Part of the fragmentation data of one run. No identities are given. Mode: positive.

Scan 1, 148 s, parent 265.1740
```text
70.0334|0.147
72.0489|0.164
84.0495|0.300
84.9983|0.078
86.0656|0.362
110.0440|0.160
112.0570|0.091
116.0429|0.283
117.0462|0.062
120.0540|1.000
121.0570|0.125
129.0770|0.651
130.0618|0.164
143.0924|0.172
147.0880|0.122
152.0083|0.067
157.0847|0.091
180.0836|0.081
183.1315|0.057
187.0879|0.193
244.1473|0.081
253.1495|0.189
```

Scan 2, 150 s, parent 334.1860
```text
70.0332|0.075
74.0280|0.130
86.0661|0.733
98.0306|0.178
110.0430|0.072
116.0437|1.000
120.0543|0.609
129.0765|0.127
142.0975|0.064
143.0571|0.255
143.0939|0.060
146.0938|0.931
159.0535|0.144
161.0697|0.313
169.1106|0.136
173.1072|0.060
175.0659|0.102
187.1246|0.113
197.1090|0.147
219.1163|0.065
221.0740|0.090
247.1483|0.071
```

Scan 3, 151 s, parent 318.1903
```text
70.0327|0.042
72.0484|0.570
84.0497|0.057
86.0659|1.000
87.0690|0.061
104.0424|0.052
110.0442|0.041
120.0533|0.084
129.0762|0.088
132.0765|0.946
141.0785|0.050
155.0953|0.042
159.0904|0.482
173.1070|0.695
174.1104|0.071
183.0921|0.072
185.1438|0.261
187.0866|0.145
201.1036|0.127
203.1203|0.054
219.1156|0.851
220.1191|0.079
```

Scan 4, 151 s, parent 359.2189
```text
72.0487|0.571
84.0140|0.326
86.0662|0.630
110.0444|0.164
117.0757|0.457
126.0281|0.225
129.0407|0.201
129.0761|0.445
132.0764|0.556
143.0927|0.174
146.0944|0.384
155.0578|0.168
171.0539|0.189
183.0914|0.232
189.0665|0.180
194.0620|0.270
197.1088|1.000
201.1046|0.328
211.0883|0.172
228.1170|0.258
242.1338|0.973
243.1177|0.789
```

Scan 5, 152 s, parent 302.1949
```text
70.0326|0.184
72.0495|0.149
74.0278|0.103
84.0141|0.081
84.0502|0.258
86.0660|1.000
110.0428|0.135
113.0429|0.053
120.0529|0.133
129.0764|0.417
130.0633|0.049
131.0557|0.149
132.0766|0.153
136.0394|0.049
143.0939|0.624
146.0935|0.938
147.0952|0.055
158.0962|0.057
159.0518|0.060
171.0901|0.082
175.0965|0.060
203.1200|0.195
```

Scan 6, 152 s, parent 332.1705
```text
72.0490|0.111
84.0143|0.160
86.0661|0.938
102.0263|0.276
114.0282|0.091
120.0542|0.117
124.0132|0.094
129.0767|0.090
136.0502|0.115
141.0414|0.542
142.0979|0.094
143.0943|0.097
146.0934|1.000
159.0535|0.576
173.1070|0.166
175.0656|0.196
185.1440|0.095
187.1232|0.090
197.1082|0.127
201.1038|0.294
219.1167|0.108
233.1315|0.108
```

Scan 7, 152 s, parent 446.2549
```text
70.0330|0.030
86.0659|0.399
87.0246|0.030
128.0813|0.032
129.0766|0.041
133.0354|0.256
173.1068|1.000
174.1098|0.104
199.1615|0.048
201.1038|0.344
202.1073|0.047
215.1197|0.035
229.1015|0.112
246.1286|0.137
```

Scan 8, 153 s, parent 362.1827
```text
72.0482|0.165
84.0135|0.291
86.0659|0.894
102.0266|0.422
118.0597|0.144
120.0541|0.213
126.0289|0.801
129.0405|0.130
132.0773|0.171
144.0412|0.801
146.0939|0.930
154.0262|0.368
171.0546|0.354
183.0921|0.439
189.0665|1.000
197.1083|0.516
201.1035|0.287
215.1206|0.337
217.0642|0.154
229.1007|0.376
243.1177|0.365
257.1341|0.143
```

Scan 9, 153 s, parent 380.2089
```text
72.0486|0.056
86.0659|0.267
110.0441|0.047
120.0541|1.000
121.0576|0.092
129.0767|0.125
143.0565|0.053
146.0944|0.047
155.0949|0.052
165.0783|0.056
166.0643|0.342
169.1115|0.064
180.0818|0.063
183.0914|0.083
197.1089|0.066
201.1036|0.048
207.0614|0.052
215.1202|0.253
226.1377|0.054
233.1464|0.203
279.1247|0.081
314.1961|0.061
```

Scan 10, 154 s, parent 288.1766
```text
70.0326|0.117
84.0502|0.100
86.0659|0.845
87.0689|0.048
110.0431|0.040
115.0594|0.233
120.0543|0.202
129.0766|0.111
130.0608|0.116
143.0571|0.051
146.0935|1.000
147.0927|0.100
157.1101|0.117
217.1165|0.069
217.1349|0.102
```

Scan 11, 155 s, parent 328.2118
```text
70.0324|0.667
72.0484|0.075
84.0502|0.064
86.0654|0.177
110.0437|0.079
120.0545|0.094
127.0615|0.051
129.0762|0.091
132.0758|0.035
156.0535|0.103
169.1114|1.000
170.1140|0.084
175.0982|0.051
183.1283|0.049
185.1437|0.073
187.1235|0.068
197.1089|0.140
215.1209|0.553
216.1253|0.044
227.0965|0.037
229.1384|0.062
231.1531|0.089
```

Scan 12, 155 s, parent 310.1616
```text
70.0322|0.144
84.0502|0.142
86.0656|0.163
103.0256|0.053
110.0442|0.134
112.0606|0.043
119.0205|0.054
120.0542|1.000
121.0567|0.075
129.0766|0.236
136.0508|0.108
156.0524|0.050
158.0673|0.038
175.0970|0.086
177.0808|0.138
185.0839|0.058
217.1137|0.052
225.1535|0.044
253.1511|0.086
255.1301|0.049
272.1567|0.047
310.1614|0.659
```

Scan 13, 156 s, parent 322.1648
```text
72.0488|0.137
84.0500|0.031
86.0655|0.051
103.0257|0.031
120.0542|1.000
121.0583|0.093
129.0764|0.087
136.0368|0.143
166.0641|0.411
167.0682|0.038
177.0807|0.116
191.0650|0.032
191.0966|0.061
223.0902|0.122
253.1509|0.037
```

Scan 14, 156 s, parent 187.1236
```text
72.0490|0.117
84.0503|1.000
85.0348|0.046
86.0647|0.069
114.0629|0.043
120.0548|0.047
129.0762|0.209
165.1145|0.041
170.0378|0.048
```

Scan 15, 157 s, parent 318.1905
```text
74.0279|0.211
83.0298|0.049
84.0135|0.043
86.0661|0.560
100.0471|0.262
101.0428|0.067
110.0330|0.157
120.0541|0.093
127.0608|0.094
129.0761|0.049
136.0368|0.184
141.1138|0.062
145.0730|0.517
146.0937|1.000
147.0965|0.051
155.0590|0.040
169.1113|0.098
173.0706|0.091
187.1237|0.124
197.1091|0.111
229.1367|0.049
247.1485|0.106
```

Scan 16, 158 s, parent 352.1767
```text
72.0488|0.131
86.0659|0.171
91.0245|0.036
114.0640|0.108
119.0218|0.056
120.0541|1.000
121.0567|0.060
129.0766|0.057
136.0507|0.491
137.0542|0.041
159.0899|0.796
160.0929|0.050
166.0641|0.529
167.0671|0.045
187.0868|0.055
207.0948|0.116
221.1098|0.048
233.1475|0.045
235.0900|0.035
253.1022|0.176
322.1617|0.105
352.1742|0.083
```

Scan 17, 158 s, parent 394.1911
```text
72.0485|0.140
84.0134|0.040
86.0660|0.102
110.0444|0.049
117.0762|0.043
120.0541|1.000
121.0575|0.108
129.0767|0.073
136.0174|0.108
136.0498|0.061
141.0774|0.072
143.0573|0.049
148.0358|0.063
166.0642|0.080
169.0740|0.058
180.0808|0.091
219.1317|0.157
235.0948|0.060
249.1114|0.074
276.1201|0.074
277.1074|0.041
295.1171|0.084
```

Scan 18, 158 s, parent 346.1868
```text
70.0322|0.068
84.0133|0.199
84.0501|0.065
86.0660|0.567
87.0696|0.062
102.0265|0.771
103.0292|0.052
110.0422|0.091
120.0546|0.191
127.0606|0.059
128.0452|0.060
129.0761|0.115
130.0615|0.154
146.0937|0.810
155.0584|0.333
173.0703|1.000
175.0869|0.081
187.1244|0.163
197.1087|0.481
201.0674|0.165
225.1051|0.065
257.1341|0.228
```

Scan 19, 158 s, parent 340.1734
```text
70.0329|0.076
84.0505|0.045
86.0660|0.421
103.0254|0.047
110.0443|0.065
113.0434|0.043
116.0437|0.240
120.0541|1.000
121.0367|0.037
121.0576|0.081
129.0768|0.115
131.0567|0.053
136.0365|0.116
167.0660|0.038
180.0810|0.530
181.0830|0.068
189.0832|0.042
199.1616|0.196
207.0939|0.084
267.1203|0.058
296.1446|0.052
340.1735|0.113
```

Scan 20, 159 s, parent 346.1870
```text
74.0280|0.059
84.0135|0.285
86.0660|0.613
102.0265|1.000
112.0490|0.053
120.0547|0.093
128.0447|0.071
130.0608|0.362
146.0932|0.768
147.0962|0.059
155.0581|0.266
157.0740|0.068
173.0704|0.751
175.0869|0.103
186.0563|0.081
187.1228|0.097
197.1089|0.402
198.1113|0.048
201.0670|0.138
225.1053|0.052
247.1494|0.046
257.1337|0.164
```

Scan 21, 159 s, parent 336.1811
```text
70.0324|0.039
72.0484|0.186
84.0495|0.033
86.0659|0.054
110.0434|0.042
120.0542|1.000
121.0577|0.077
129.0764|0.055
131.0558|0.088
136.0373|0.033
143.0936|0.320
163.0521|0.039
166.0642|0.259
180.0812|0.432
207.0946|0.035
237.1069|0.033
253.1504|0.057
336.1772|0.050
```

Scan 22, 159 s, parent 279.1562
```text
69.0371|0.066
86.0660|1.000
87.0691|0.056
120.0543|0.510
121.0577|0.031
166.0638|0.126
```

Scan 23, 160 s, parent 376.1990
```text
70.0326|0.156
84.0137|0.338
84.0501|0.223
86.0659|1.000
89.0407|0.141
102.0271|0.203
110.0430|0.222
120.0542|0.818
129.0403|0.180
129.0761|0.252
136.0505|0.194
140.0460|0.354
146.0939|0.314
166.0286|0.230
180.0796|0.167
185.0718|0.167
187.0875|0.457
196.1237|0.159
197.1093|0.332
199.1607|0.208
203.0834|0.282
215.1206|0.373
```

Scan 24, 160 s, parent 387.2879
```text
72.0485|0.031
84.0501|0.218
86.0662|0.157
120.0540|0.031
129.0764|1.000
130.0794|0.055
139.0616|0.043
146.0935|0.106
157.0754|0.030
169.1113|0.034
175.0960|0.031
197.1451|0.041
222.1062|0.063
223.0897|0.042
240.1173|0.212
385.2350|0.065
```

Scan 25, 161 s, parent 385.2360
```text
70.0329|0.105
84.0502|0.211
86.0660|0.442
110.0436|0.068
113.0437|0.076
116.0429|0.061
120.0545|0.198
129.0764|1.000
130.0787|0.095
144.0422|0.102
146.0926|0.070
155.0586|0.076
162.0537|0.134
171.0828|0.070
175.0979|0.071
183.1289|0.095
199.1605|0.105
227.1101|0.133
229.1373|0.078
240.1189|0.152
245.1226|0.210
385.2330|0.061
```

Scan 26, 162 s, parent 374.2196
```text
70.0327|0.102
84.0137|0.207
84.0496|0.089
86.0660|1.000
87.0684|0.064
102.0262|0.272
110.0435|0.103
120.0540|0.154
129.0401|0.235
129.0766|0.140
132.0757|0.144
140.0461|0.065
146.0930|0.092
169.1113|0.065
170.0952|0.217
181.0771|0.096
197.1086|0.539
198.1116|0.056
199.1605|0.092
203.0832|0.088
215.1206|0.800
216.1243|0.080
```

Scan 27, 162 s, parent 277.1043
```text
70.0310|0.032
84.0136|0.136
84.0507|0.066
86.0659|0.112
103.0252|0.073
110.0445|0.087
120.0540|1.000
121.0583|0.081
129.0770|0.057
136.0511|0.033
166.0639|0.096
175.0976|0.034
186.0723|0.061
197.0852|0.050
231.0943|0.031
```

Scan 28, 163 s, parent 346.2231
```text
70.0329|0.412
84.0500|0.397
86.0659|0.847
101.0420|0.108
102.0257|0.124
110.0430|0.228
120.0541|0.721
129.0768|1.000
142.0978|0.160
143.0953|0.112
146.0935|0.141
153.0780|0.118
155.0593|0.089
169.1117|0.113
171.0901|0.261
186.1026|0.242
187.1237|0.843
197.1065|0.136
199.0875|0.291
215.1194|0.138
227.0860|0.159
243.1528|0.547
```

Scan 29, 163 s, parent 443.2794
```text
70.0327|0.257
72.0485|0.118
86.0663|0.509
116.0438|0.273
120.0540|0.794
129.0765|0.203
136.0508|0.102
171.1268|0.131
183.1283|0.938
184.1336|0.095
185.1448|0.176
186.1034|0.096
187.0870|0.205
199.1612|0.295
201.1040|1.000
202.1065|0.189
211.1254|0.412
215.1212|0.166
227.1572|0.124
229.1004|0.315
229.1375|0.117
233.1337|0.116
```

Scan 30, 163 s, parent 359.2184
```text
86.0659|1.000
97.9945|0.096
109.9962|0.103
110.0444|0.093
120.0538|0.101
129.0770|0.164
132.0765|0.232
138.0670|0.160
141.0779|0.843
155.0948|0.535
156.0780|0.104
166.0649|0.478
169.0758|0.100
183.0923|0.736
187.0874|0.451
200.1202|0.818
201.1036|0.229
211.0889|0.149
212.0736|0.680
228.1165|0.212
229.1015|0.372
246.1285|0.287
```

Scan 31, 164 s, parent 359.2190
```text
70.0332|0.166
84.0499|0.106
86.0660|1.000
110.0430|0.122
116.0439|0.104
120.0542|0.254
129.0771|0.239
138.0654|0.097
141.0784|0.385
155.0943|0.149
166.0633|0.468
169.1114|0.390
183.0925|0.342
187.0875|0.364
199.1612|0.087
200.1196|0.291
201.1042|0.139
211.0907|0.130
212.0734|0.466
228.1174|0.120
229.1008|0.226
246.1284|0.099
```

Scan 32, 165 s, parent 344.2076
```text
70.0330|0.236
84.0499|0.050
86.0661|1.000
87.0691|0.038
110.0446|0.066
116.0431|0.073
120.0541|0.086
129.0764|0.081
132.0771|0.039
142.0978|0.033
183.1291|0.093
187.1237|0.129
199.1612|0.303
201.1046|0.055
211.1288|0.032
229.1369|0.714
230.1415|0.075
231.1516|0.112
233.1326|0.035
```

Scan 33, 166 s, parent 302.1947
```text
70.0321|0.101
84.0501|0.150
86.0660|1.000
87.0689|0.067
98.0312|0.042
103.0249|0.062
110.0429|0.127
112.0589|0.052
116.0429|0.041
120.0549|0.112
129.0769|0.262
130.0622|0.057
132.0765|0.357
136.0376|0.061
143.0928|0.528
152.0561|0.040
157.0871|0.045
171.0891|0.097
189.1047|0.222
197.0831|0.043
238.1643|0.091
256.1757|0.067
```

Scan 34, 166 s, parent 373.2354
```text
84.0135|0.170
86.0659|1.000
87.0690|0.067
101.0425|0.055
102.0274|0.089
120.0548|0.113
129.0398|0.092
129.0773|0.063
131.0923|0.237
132.0766|0.308
166.0645|0.091
170.0952|0.066
196.1251|0.082
197.1089|0.716
198.1116|0.075
208.0781|0.121
215.1205|0.433
225.1062|0.128
242.1331|0.695
243.1179|0.441
244.1190|0.065
260.1469|0.068
```

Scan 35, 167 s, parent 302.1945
```text
84.0495|0.031
86.0660|1.000
87.0688|0.060
120.0541|0.087
129.0765|0.083
132.0763|0.525
143.0938|0.553
171.0917|0.089
189.1030|0.203
```

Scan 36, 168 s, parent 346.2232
```text
70.0326|0.052
74.0279|0.208
84.0501|0.042
86.0660|1.000
87.0692|0.059
110.0438|0.039
120.0540|0.580
125.0829|0.042
129.0767|0.054
132.0762|0.360
142.0985|0.280
152.0833|0.111
169.1117|0.108
187.1236|0.657
188.1265|0.062
197.1089|0.078
199.1626|0.057
215.1203|0.225
219.1317|0.046
231.1508|0.032
233.1323|0.498
234.1374|0.040
```

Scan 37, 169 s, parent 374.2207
```text
84.0140|0.138
86.0659|1.000
87.0690|0.053
102.0267|0.137
116.0436|0.096
120.0542|0.290
129.0397|0.040
129.0757|0.041
131.0926|0.166
132.0765|0.372
152.0831|0.053
157.1107|0.038
197.1090|0.609
198.1122|0.078
208.0784|0.103
215.1209|0.385
225.1050|0.082
233.1482|0.072
242.1340|0.320
243.1179|0.729
244.1209|0.071
261.1293|0.042
```

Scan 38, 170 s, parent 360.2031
```text
70.0323|0.036
72.0484|0.106
86.0662|0.315
120.0543|0.103
129.0768|0.038
132.0754|0.051
138.0672|0.040
141.0779|0.201
143.0928|0.054
146.0935|0.048
155.0942|0.033
156.0787|0.177
166.0637|0.096
169.0748|0.086
171.1265|0.121
183.0926|0.108
184.0770|0.066
186.1019|0.117
200.1181|0.037
201.1040|1.000
202.1074|0.071
226.0899|0.049
```

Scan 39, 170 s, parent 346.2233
```text
72.0489|0.083
74.0280|0.120
86.0660|1.000
87.0696|0.061
125.0812|0.067
132.0765|0.205
142.0982|0.272
152.0837|0.166
169.1118|0.116
185.1445|0.157
187.1237|0.385
197.1083|0.079
199.1608|0.062
215.1203|0.128
233.1325|0.268
277.1405|0.036
```

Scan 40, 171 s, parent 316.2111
```text
70.0339|0.066
72.0483|0.075
84.0502|0.066
86.0660|0.982
87.0696|0.038
110.0427|0.074
120.0560|0.198
121.0567|0.078
129.0767|0.081
132.0766|1.000
133.0809|0.056
136.0500|0.031
143.0935|0.228
157.1102|0.371
158.1136|0.036
171.0886|0.052
185.1060|0.100
203.1187|0.279
253.1518|0.034
```

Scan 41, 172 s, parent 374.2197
```text
72.0481|0.066
84.0138|0.149
86.0661|1.000
87.0689|0.075
102.0264|0.295
116.0442|0.069
120.0544|0.228
129.0388|0.044
129.0757|0.043
131.0932|0.044
132.0765|0.457
143.0932|0.066
157.1105|0.068
182.1074|0.082
183.0930|0.121
197.1089|0.641
198.1119|0.062
215.1205|0.714
216.1237|0.068
242.1341|0.050
243.1179|0.605
244.1199|0.062
```

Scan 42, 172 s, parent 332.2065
```text
72.0488|0.128
86.0659|0.280
87.0249|0.036
114.0640|0.162
120.0543|0.056
136.0361|0.034
146.0935|0.366
159.0899|1.000
160.0931|0.055
173.1077|0.084
187.0874|0.042
233.1324|0.085
```

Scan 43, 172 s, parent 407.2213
```text
84.0141|0.136
86.0660|0.957
102.0264|0.103
110.0442|0.114
120.0539|1.000
121.0579|0.123
129.0767|0.085
131.0923|0.220
157.1108|0.384
166.0640|0.655
167.0658|0.078
186.0704|0.070
208.0785|0.133
215.1195|0.278
230.1104|0.079
231.0962|0.397
242.1343|0.073
243.1183|0.084
249.1099|0.077
276.1207|0.268
277.1046|0.425
278.1067|0.077
```

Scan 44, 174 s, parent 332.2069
```text
72.0488|0.207
86.0660|0.416
114.0648|0.032
120.0541|0.139
129.0759|0.030
136.0366|0.108
143.0936|0.161
146.0936|1.000
147.0979|0.071
155.0960|0.053
159.0900|0.280
166.0629|0.043
173.1067|0.367
183.0916|0.030
187.0869|0.063
201.1032|0.043
215.1201|0.042
233.1326|0.295
```

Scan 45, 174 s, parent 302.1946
```text
70.0330|0.049
72.0481|0.315
86.0661|0.534
110.0427|0.053
115.0609|0.036
120.0543|0.108
129.0766|1.000
130.0597|0.045
130.0801|0.035
146.0934|0.330
157.0773|0.040
172.0871|0.081
242.1223|0.060
```

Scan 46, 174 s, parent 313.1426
```text
72.0485|0.502
86.0660|0.414
103.0257|0.063
109.0000|0.107
110.0027|0.059
110.0447|0.035
120.0541|0.897
121.0574|0.235
129.0774|0.043
132.0754|0.055
143.0933|1.000
144.0969|0.034
146.0936|0.724
147.0387|0.041
157.1110|0.046
166.0643|0.057
167.0659|0.036
171.0913|0.092
217.1360|0.034
228.0856|0.073
229.0867|0.244
245.1714|0.039
```

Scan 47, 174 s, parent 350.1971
```text
70.0329|0.054
72.0478|0.038
84.0503|0.046
86.0662|1.000
87.0680|0.069
103.0245|0.036
110.0457|0.038
120.0541|0.875
121.0580|0.050
129.0762|0.049
131.0219|0.033
136.0385|0.051
157.1101|0.632
158.1145|0.038
166.0638|0.791
167.0687|0.063
169.1108|0.033
173.1088|0.100
174.1086|0.069
185.1082|0.083
191.0967|0.051
237.1073|0.131
```

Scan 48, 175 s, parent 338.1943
```text
70.0329|0.037
72.0485|0.068
86.0658|0.092
103.0258|0.033
120.0540|1.000
121.0371|0.039
121.0577|0.096
129.0765|0.051
132.0550|0.047
143.0931|0.086
163.0522|0.038
177.0811|0.258
178.0674|0.031
178.0805|0.031
180.0808|0.529
181.0828|0.058
229.1371|0.045
237.1060|0.132
338.1937|0.966
```

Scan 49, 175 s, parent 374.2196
```text
70.0322|0.258
72.0489|0.157
84.0133|0.089
86.0664|0.451
102.0264|0.150
116.0438|0.053
120.0541|0.415
129.0769|0.117
138.0670|0.098
146.0935|0.330
156.0784|0.138
166.0639|0.067
170.0959|0.058
172.0855|0.051
183.0925|0.424
183.1287|0.101
201.1042|0.493
202.1072|0.051
215.1215|0.093
243.1179|0.077
263.1237|1.000
264.1281|0.068
```

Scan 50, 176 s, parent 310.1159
```text
84.0124|0.047
84.0505|0.076
86.0657|0.083
99.0174|0.031
103.0241|0.076
107.0181|0.035
109.0007|0.163
110.0423|0.131
120.0540|1.000
121.0555|0.035
128.0212|0.032
129.0769|0.080
136.0516|0.032
137.0214|0.045
137.0451|0.047
146.0364|0.074
166.0633|0.107
210.0723|0.040
211.0089|0.033
228.0854|0.326
229.0907|0.040
255.1612|0.034
```

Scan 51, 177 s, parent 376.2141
```text
70.0328|0.420
72.0482|0.229
84.0138|0.167
86.0657|0.510
102.0260|0.310
120.0543|0.428
129.0769|0.078
132.0764|0.082
136.0510|0.171
146.0933|0.610
183.0919|0.202
183.1285|0.425
197.1094|0.784
201.1041|0.688
202.1060|0.089
211.1237|0.082
215.1212|0.147
225.1055|0.100
229.1002|0.170
257.1342|0.405
263.1240|1.000
264.1277|0.139
```

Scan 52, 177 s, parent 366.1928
```text
72.0487|0.067
86.0658|0.212
87.0253|0.032
110.0419|0.032
120.0543|1.000
121.0568|0.108
128.0808|0.034
132.0771|0.057
159.0899|0.089
162.0688|0.047
163.0535|0.047
173.1066|0.497
174.1109|0.037
180.0805|0.622
181.0839|0.073
201.1048|0.044
207.0938|0.166
219.1154|0.084
253.1376|0.031
267.1187|0.193
324.1787|0.051
364.2101|0.236
```

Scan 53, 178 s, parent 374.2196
```text
70.0324|0.166
72.0484|0.560
84.0134|0.326
86.0661|0.972
102.0263|0.429
120.0540|0.348
129.0771|0.073
146.0934|1.000
147.0980|0.071
156.0790|0.060
166.0651|0.086
183.0916|0.087
183.1291|0.067
185.1447|0.234
197.1091|0.860
198.1100|0.097
201.1039|0.801
215.1223|0.068
225.1066|0.145
229.1006|0.228
257.1352|0.494
263.1246|0.208
```

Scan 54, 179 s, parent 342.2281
```text
70.0323|0.604
72.0486|0.171
84.0493|0.138
86.0659|0.614
105.0425|0.054
110.0446|0.058
111.0664|0.056
112.0123|0.046
112.0552|0.048
120.0547|0.220
129.0769|0.253
132.0779|0.046
146.0939|0.195
152.1178|0.045
169.1112|0.105
183.1285|0.122
185.1437|0.090
197.1086|0.056
199.0894|0.044
229.1362|0.167
243.1539|1.000
244.1577|0.117
```

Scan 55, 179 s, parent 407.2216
```text
70.0329|0.061
86.0659|0.250
103.0267|0.036
110.0437|0.039
120.0541|1.000
121.0576|0.105
129.0766|0.109
132.0763|0.049
136.0506|0.618
137.0536|0.043
146.0921|0.036
165.0799|0.154
166.0641|0.034
186.0712|0.056
192.0813|0.053
197.1085|0.123
237.1069|0.033
242.1332|0.078
243.1200|0.120
249.1079|0.110
249.1438|0.122
250.1452|0.033
```

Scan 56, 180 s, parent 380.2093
```text
72.0487|0.037
74.0275|0.041
86.0658|0.243
103.0255|0.048
120.0540|1.000
121.0576|0.083
132.0768|0.060
136.0508|0.208
146.0931|0.068
159.0699|0.030
176.0857|0.304
177.0884|0.031
185.1443|0.068
186.0707|0.055
187.1235|0.043
207.0940|0.035
221.1108|0.100
233.1391|0.088
```

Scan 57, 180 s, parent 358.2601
```text
69.0375|0.031
86.0659|1.000
87.0680|0.037
120.0539|0.043
168.0443|0.107
199.1608|0.370
200.0725|0.133
200.1628|0.034
227.1558|0.034
245.1700|0.056
```

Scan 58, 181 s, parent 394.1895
```text
70.0327|0.093
72.0488|0.059
86.0661|0.190
88.0099|0.046
110.0432|0.046
116.0444|0.051
120.0545|1.000
121.0582|0.106
129.0755|0.077
141.0782|0.103
142.0627|0.142
143.0942|0.055
166.0634|0.095
169.0738|0.050
180.0809|0.317
181.0851|0.056
183.0915|0.073
187.0869|0.560
188.0887|0.048
201.1037|0.492
235.0966|0.050
253.1472|0.106
```

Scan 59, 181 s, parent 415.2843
```text
72.0486|0.229
86.0664|1.000
120.0542|0.998
129.0759|0.232
132.0759|0.284
143.0940|0.945
146.0939|0.280
157.1112|0.546
158.0954|0.166
171.0912|0.400
176.0856|0.294
177.0833|0.165
183.1288|0.133
185.1085|0.308
185.1431|0.353
186.0569|0.182
197.1076|0.143
213.1395|0.240
214.0524|0.168
221.1103|0.660
245.1700|0.176
253.1495|0.166
```

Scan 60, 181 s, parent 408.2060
```text
72.0486|0.045
84.0132|0.034
86.0663|0.149
102.0265|0.109
103.0262|0.042
120.0541|1.000
121.0570|0.089
132.0764|0.087
136.0507|0.760
137.0542|0.081
180.0810|0.220
186.0705|0.042
197.1090|0.084
201.1036|0.136
231.0949|0.106
235.0949|0.061
243.1170|0.079
249.1082|0.157
249.1437|0.106
291.1205|0.061
```

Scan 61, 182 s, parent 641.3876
```text
70.0330|0.044
86.0658|0.048
132.0762|0.034
155.0581|0.197
183.1287|0.039
187.0511|0.087
197.1089|0.033
199.1614|0.070
227.1590|0.039
229.1376|0.042
243.1180|0.137
256.1137|0.050
261.1305|0.052
284.1106|0.440
285.1145|0.054
302.1222|0.069
318.1543|0.063
372.1793|0.094
397.2005|0.058
415.2114|1.000
416.2153|0.242
528.2971|0.033
```

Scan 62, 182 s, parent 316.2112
```text
69.0364|0.033
86.0661|1.000
87.0704|0.041
120.0541|0.037
143.0938|0.579
146.0938|0.740
147.0975|0.053
171.0912|0.129
203.1198|0.301
```

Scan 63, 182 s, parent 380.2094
```text
72.0485|0.112
86.0660|0.208
120.0543|1.000
121.0574|0.094
166.0641|0.067
173.1065|0.066
180.0806|0.038
185.1440|0.275
213.1410|0.031
219.1312|0.079
233.1474|0.058
279.1570|0.061
```

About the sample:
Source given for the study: Several mushrooms species
Mass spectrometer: impact HD
Study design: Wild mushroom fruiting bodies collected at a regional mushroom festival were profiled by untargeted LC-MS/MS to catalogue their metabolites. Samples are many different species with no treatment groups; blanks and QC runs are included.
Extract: methanol
Setting: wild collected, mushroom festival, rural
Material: mushroom fruiting body tissue
Study: Mount Pisgah Mushrooms 2019 Samples
